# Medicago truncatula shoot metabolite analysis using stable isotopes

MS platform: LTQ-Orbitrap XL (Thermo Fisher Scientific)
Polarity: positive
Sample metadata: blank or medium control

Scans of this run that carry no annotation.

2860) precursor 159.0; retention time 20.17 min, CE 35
91.0=9
96.9=35
106.9=56
115.0=8
116.3=6
116.9=100
118.0=5
137.3=6
138.3=5
141.1=4
142.1=5
146.7=6

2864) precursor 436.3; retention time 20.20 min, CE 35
390.9=11
392.1=100

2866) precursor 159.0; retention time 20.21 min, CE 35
90.9=8
97.0=33
106.9=57
115.0=7
116.9=100
118.0=7
137.7=6
141.1=4
142.1=5
146.4=7

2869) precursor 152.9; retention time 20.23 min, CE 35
57.0=5
81.1=11
83.0=5
91.1=5
93.1=26
95.0=34
97.0=12
107.0=26
109.1=48
110.0=14
111.1=45
112.0=97
123.1=5
124.1=6
125.2=35
126.1=27
129.9=5
132.4=35
134.2=12
135.1=100
136.2=4
141.0=26
143.4=10
144.1=5

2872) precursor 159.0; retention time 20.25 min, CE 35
91.0=7
97.0=40
107.0=55
115.0=8
116.9=100
117.9=5
137.6=10
141.1=4
146.4=9

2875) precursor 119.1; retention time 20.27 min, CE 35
60.0=17
69.1=69
74.9=6
85.0=9
89.0=5
90.9=56
96.8=4
98.4=99
99.0=7
100.8=8
106.7=23
107.4=84
109.9=100
116.5=6
118.9=35

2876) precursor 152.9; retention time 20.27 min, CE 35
69.1=4
71.0=4
81.1=7
90.9=6
93.1=25
95.0=30
97.1=18
107.1=13
109.0=38
110.4=23
111.1=38
112.0=100
124.0=7
125.1=32
126.0=20
130.0=5
132.1=15
134.2=15
135.1=92
136.0=4
141.3=15
143.4=5
152.7=5

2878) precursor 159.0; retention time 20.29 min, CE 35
91.0=7
96.9=43
106.9=52
115.0=9
116.9=100
117.9=6
128.8=5
137.5=8
146.3=9

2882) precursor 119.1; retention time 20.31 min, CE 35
60.0=24
69.0=78
77.1=4
87.9=6
91.0=60
98.3=100
99.1=13
106.1=4
107.4=97
108.1=6
109.9=77
114.6=4
118.9=8

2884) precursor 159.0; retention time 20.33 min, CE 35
91.0=6
96.9=45
107.0=53
115.0=9
116.2=4
117.0=100
117.9=6
137.6=11
146.4=8

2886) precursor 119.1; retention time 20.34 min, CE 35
60.0=16
69.0=66
73.1=4
87.9=4
91.0=34
98.4=100
99.1=7
100.9=5
105.5=7
107.3=79
108.0=5
110.0=77
116.3=10
118.9=32

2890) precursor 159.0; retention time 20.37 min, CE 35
91.0=7
97.0=35
106.9=53
115.0=7
116.9=100
117.9=5
137.6=9
141.1=4
146.3=8

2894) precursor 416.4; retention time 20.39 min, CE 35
310.3=5
324.0=6
330.4=4
331.2=6
333.9=4
344.0=6
346.0=12
353.2=12
357.3=7
370.0=27
371.0=100
371.8=6
375.4=36
387.7=5
393.0=4
395.6=7
397.8=14
398.9=22
399.5=12

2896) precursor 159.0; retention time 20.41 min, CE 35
91.0=7
96.9=40
107.0=53
115.0=8
116.3=6
116.9=100
117.9=5
128.9=5
137.4=9
138.3=6
141.1=4
146.6=8

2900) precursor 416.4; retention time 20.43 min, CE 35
259.2=5
299.1=4
303.2=8
330.9=13
336.0=4
348.1=6
351.6=5
352.8=16
353.9=7
357.7=4
358.3=5
369.8=24
370.7=45
371.4=100
374.8=13
388.0=7
394.0=8
398.0=24
399.3=30

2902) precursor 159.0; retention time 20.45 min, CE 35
91.0=7
96.9=40
106.9=52
115.0=7
117.0=100
117.9=5
137.6=9
146.4=8

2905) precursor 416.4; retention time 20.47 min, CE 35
133.0=4
226.1=7
252.3=5
258.9=7
304.5=5
332.1=9
343.1=6
353.2=15
363.2=6
369.2=6
370.0=14
371.2=100
374.7=7
380.2=5
388.5=5
397.6=8
398.8=23
399.5=19
407.2=6

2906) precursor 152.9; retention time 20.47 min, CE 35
81.1=5
82.9=4
91.1=7
93.1=20
95.0=37
97.2=18
107.0=24
109.1=34
110.1=8
111.1=55
111.9=94
124.9=35
126.0=23
127.1=4
129.9=5
132.3=22
134.0=11
135.1=100
136.1=7
141.1=14
143.8=13

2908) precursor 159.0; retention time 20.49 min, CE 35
90.9=8
96.9=33
107.0=50
115.0=7
117.0=100
118.0=5
137.6=9
146.5=7

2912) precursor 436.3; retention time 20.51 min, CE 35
391.2=28
392.1=100
419.2=4

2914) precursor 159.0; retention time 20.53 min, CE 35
90.9=7
96.9=38
106.9=53
115.0=7
117.0=100
117.9=5
128.9=4
137.6=9
141.1=5
146.6=9

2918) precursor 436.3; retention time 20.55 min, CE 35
201.2=5
390.8=10
392.1=100
419.0=9

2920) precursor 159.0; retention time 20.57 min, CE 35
91.0=8
96.9=32
107.0=53
114.9=7
116.9=100
117.9=5
128.8=5
137.6=8
146.4=5
147.2=4

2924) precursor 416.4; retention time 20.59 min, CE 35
133.2=35
134.0=13
177.2=8
221.3=5
222.2=9
284.4=5
309.0=6
310.0=5
315.8=7
330.9=5
344.7=5
349.2=9
352.9=14
363.9=8
370.3=30
371.2=100
372.2=8
375.2=11
380.1=6
381.3=7
386.6=5
388.0=14
397.9=29
399.0=49
406.4=7
407.2=7
410.8=6
416.6=9

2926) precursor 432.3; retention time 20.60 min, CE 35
415.2=100
416.3=14

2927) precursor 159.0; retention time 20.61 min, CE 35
77.0=8
91.0=20
97.0=100
107.0=8
112.9=6
115.1=20
116.9=11
117.9=13
129.0=13
131.1=4
138.0=5
140.9=4

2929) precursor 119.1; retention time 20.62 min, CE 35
59.9=16
69.1=70
91.1=44
96.4=5
98.4=100
99.1=6
101.0=6
107.2=64
108.0=5
110.1=84
118.9=41

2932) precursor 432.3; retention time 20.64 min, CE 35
415.3=100
416.4=12

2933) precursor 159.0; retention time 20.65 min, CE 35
77.0=8
91.0=12
96.9=100
107.1=4
114.9=18
117.0=7
118.0=14
129.0=8
138.2=7

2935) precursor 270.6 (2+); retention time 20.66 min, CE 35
102.2=13
104.1=10
135.1=7
171.1=7
193.1=7
196.3=22
199.2=8
212.2=7
213.2=12
214.4=14
215.4=12
225.2=20
227.1=41
228.3=34
229.1=35
230.0=14
238.8=70
240.2=7
241.1=66
242.2=23
243.2=12
246.8=7
252.4=61
253.2=100
254.4=29
255.3=48
256.3=10
262.3=19
